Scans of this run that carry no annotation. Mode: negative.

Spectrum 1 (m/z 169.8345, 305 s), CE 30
• [101.0390,16]
• [125.0246,100]
• [132.8685,26]
• [134.8659,78]
• [169.8346,44]

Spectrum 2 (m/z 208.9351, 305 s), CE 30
• [52.2745,82]
• [60.0940,75]
• [62.3630,73]
• [68.0580,76]
• [71.3311,81]
• [75.4916,100]
• [97.4563,67]
• [152.0426,70]

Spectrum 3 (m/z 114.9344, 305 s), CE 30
• [42.7165,4]
• [56.2348,4]
• [59.4779,3]
• [62.5748,5]
• [84.0023,3]
• [107.5563,4]
• [114.9345,100]

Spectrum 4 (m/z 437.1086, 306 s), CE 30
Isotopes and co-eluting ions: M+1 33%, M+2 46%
• [269.0345,100]
• [353.1040,11]
• [404.4688,13]
• [419.3680,16]

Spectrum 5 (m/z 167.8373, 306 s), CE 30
• [53.0595,18]
• [125.9107,23]
• [132.8678,100]
• [167.8366,30]

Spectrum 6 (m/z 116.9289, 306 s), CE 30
• [73.0298,1]
• [99.9262,2]
• [116.9290,100]

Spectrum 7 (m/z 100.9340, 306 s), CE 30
• [57.0348,2]
• [59.0140,2]
• [63.9251,1]
• [73.0298,7]
• [100.9340,100]

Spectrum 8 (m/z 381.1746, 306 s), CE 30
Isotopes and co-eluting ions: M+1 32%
• [107.6540,30]
• [116.9295,56]
• [129.4348,27]
• [158.2061,35]
• [190.7393,30]
• [381.1756,100]

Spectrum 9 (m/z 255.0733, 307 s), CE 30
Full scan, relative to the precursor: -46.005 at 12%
• [98.0248,100]
• [100.9328,60]
• [167.9882,54]
• [176.1841,51]
• [211.1711,100]

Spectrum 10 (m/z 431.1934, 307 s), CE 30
• [67.0305,13]
• [99.0472,12]
• [116.9294,15]
• [162.9165,31]
• [178.9108,34]
• [281.2974,15]
• [359.8838,15]
• [381.9520,13]
• [391.2701,16]
• [431.1954,100]

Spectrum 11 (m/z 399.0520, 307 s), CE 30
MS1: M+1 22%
• [134.0230,16]
• [186.2017,13]
• [196.8756,16]
• [251.3048,15]
• [274.1161,15]
• [399.0533,100]

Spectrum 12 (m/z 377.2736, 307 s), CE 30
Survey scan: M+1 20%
• [90.0297,11]
• [116.9290,100]
• [117.9287,15]
• [185.9456,10]
• [358.8466,27]

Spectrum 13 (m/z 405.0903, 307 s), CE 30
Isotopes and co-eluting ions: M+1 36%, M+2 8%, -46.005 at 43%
• [67.8416,31]
• [72.0163,31]
• [226.9882,100]
• [269.0357,97]

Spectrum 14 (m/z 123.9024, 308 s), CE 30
• [42.9274,5]
• [84.9756,5]
• [123.9027,100]

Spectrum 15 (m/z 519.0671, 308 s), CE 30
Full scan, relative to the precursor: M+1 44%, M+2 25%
• [65.2460,98]
• [122.3898,100]
• [186.1873,90]
• [194.9699,89]

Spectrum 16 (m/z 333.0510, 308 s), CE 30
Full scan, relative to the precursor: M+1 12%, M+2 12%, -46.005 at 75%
• [60.5191,35]
• [64.4736,30]
• [68.2574,34]
• [68.7456,39]
• [77.7826,33]
• [91.2319,31]
• [93.3087,32]
• [123.1770,34]
• [154.9480,100]
• [169.5760,42]

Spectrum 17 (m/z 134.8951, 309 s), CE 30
• [134.0478,2]
• [134.8673,8]
• [134.8951,100]
• [134.9163,1]
• [134.9222,1]
• [134.9398,1]
• [135.0316,1]
• [135.0460,1]

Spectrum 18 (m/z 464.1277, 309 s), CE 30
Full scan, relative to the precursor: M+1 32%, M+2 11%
• [60.8862,17]
• [61.9124,18]
• [61.9886,100]
• [358.8649,20]

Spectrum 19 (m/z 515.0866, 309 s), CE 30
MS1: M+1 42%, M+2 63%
• [75.9092,11]
• [347.0117,100]
• [461.1004,29]
• [489.8815,13]

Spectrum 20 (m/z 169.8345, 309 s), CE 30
• [125.0247,100]
• [132.8683,28]
• [134.8657,93]
• [169.8349,38]

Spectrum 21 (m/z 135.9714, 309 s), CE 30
• [41.0601,9]
• [127.9192,9]
• [135.9715,100]

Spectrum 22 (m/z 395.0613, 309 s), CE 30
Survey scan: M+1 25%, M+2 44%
• [89.0460,14]
• [103.9226,14]
• [116.9287,100]
• [131.8295,15]
• [162.0563,13]
• [226.9876,42]
• [232.8177,13]
• [269.0342,39]
• [306.9748,15]
• [349.0095,20]
• [358.8591,14]
• [359.0871,15]

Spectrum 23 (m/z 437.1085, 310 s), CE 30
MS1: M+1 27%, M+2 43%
• [116.9289,12]
• [243.9906,10]
• [269.0356,100]
• [356.7899,10]
• [419.3649,24]

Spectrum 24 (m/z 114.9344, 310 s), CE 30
• [48.0600,3]
• [71.0144,3]
• [114.9345,100]

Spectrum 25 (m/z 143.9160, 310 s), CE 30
• [98.9279,7]
• [99.9262,100]
• [100.9342,14]
• [143.9161,18]

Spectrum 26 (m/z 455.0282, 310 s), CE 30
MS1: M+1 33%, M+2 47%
• [113.0965,33]
• [165.8693,41]
• [204.1978,31]
• [228.2625,36]
• [354.3343,37]
• [391.2360,97]
• [409.2450,100]

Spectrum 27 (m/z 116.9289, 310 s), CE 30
• [73.0298,1]
• [99.9261,2]
• [116.9289,100]

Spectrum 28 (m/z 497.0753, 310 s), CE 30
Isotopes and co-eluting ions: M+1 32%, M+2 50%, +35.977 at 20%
• [53.6296,58]
• [67.6872,61]
• [72.4047,73]
• [193.5291,65]
• [227.6836,62]
• [274.8828,97]
• [461.1055,100]

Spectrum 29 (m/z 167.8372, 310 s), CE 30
• [50.8921,14]
• [56.3961,17]
• [63.7411,16]
• [75.0422,13]
• [130.5613,14]
• [132.8683,100]
• [167.8376,42]

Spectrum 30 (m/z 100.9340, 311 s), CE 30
• [57.0348,1]
• [59.0139,2]
• [73.0297,5]
• [100.9340,100]

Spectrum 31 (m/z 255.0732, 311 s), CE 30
• [80.5902,94]
• [88.8609,95]
• [89.5577,86]
• [91.8726,99]
• [105.7935,100]
• [116.2734,87]
• [240.3559,100]

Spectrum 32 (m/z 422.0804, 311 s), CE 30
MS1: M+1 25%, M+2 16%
• [56.4569,29]
• [59.5615,25]
• [60.5663,28]
• [61.9888,100]
• [72.4512,26]
• [73.4640,24]
• [118.2041,25]
• [157.1608,32]
• [290.0580,28]

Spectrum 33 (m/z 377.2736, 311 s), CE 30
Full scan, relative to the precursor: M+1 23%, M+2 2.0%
• [107.9619,11]
• [116.9291,100]
• [136.1505,11]
• [358.8483,23]
• [364.3828,14]

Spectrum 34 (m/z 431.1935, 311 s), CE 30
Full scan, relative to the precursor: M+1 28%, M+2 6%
• [116.9293,13]
• [162.0012,10]
• [162.9165,18]
• [178.9108,25]
• [286.2029,10]
• [413.1836,13]
• [431.1936,100]

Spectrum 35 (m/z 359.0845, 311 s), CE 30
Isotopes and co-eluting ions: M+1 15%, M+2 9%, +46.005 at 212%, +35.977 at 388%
• [226.9881,100]
• [269.0344,58]
• [309.1987,10]
• [326.7302,11]

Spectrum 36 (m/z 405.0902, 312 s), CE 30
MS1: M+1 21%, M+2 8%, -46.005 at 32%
• [84.9174,28]
• [199.0244,38]
• [226.9881,100]
• [269.0354,84]

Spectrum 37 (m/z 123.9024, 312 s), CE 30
• [45.8847,5]
• [47.7648,6]
• [61.7829,5]
• [123.9025,100]

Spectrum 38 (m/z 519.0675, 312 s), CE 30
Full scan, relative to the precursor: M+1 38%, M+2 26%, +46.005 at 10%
• [103.7920,52]
• [145.7343,57]
• [262.5137,55]
• [265.0065,64]
• [349.0115,100]

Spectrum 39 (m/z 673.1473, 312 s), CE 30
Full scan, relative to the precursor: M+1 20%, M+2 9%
• [163.8697,79]
• [255.2337,90]
• [329.0148,83]
• [397.0676,100]

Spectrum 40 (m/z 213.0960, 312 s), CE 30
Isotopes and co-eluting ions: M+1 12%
• [66.0777,13]
• [84.9757,34]
• [127.1130,21]
• [177.9036,21]
• [213.0961,100]

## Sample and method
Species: Staphylococcus xylosus
Acquired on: Thermo Orbitrap Exploris 120
This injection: treatment: psychrophilic isolate inoculated, 6.5 C for 10 days; group: psychrophile; method: negative ion mode; strain: isolate E63; material: sterilized milk culture; chromatography: Reversed phase; ACQUITY UPLC HSS T3 (150 x 2.1mm,1.8um)
Title: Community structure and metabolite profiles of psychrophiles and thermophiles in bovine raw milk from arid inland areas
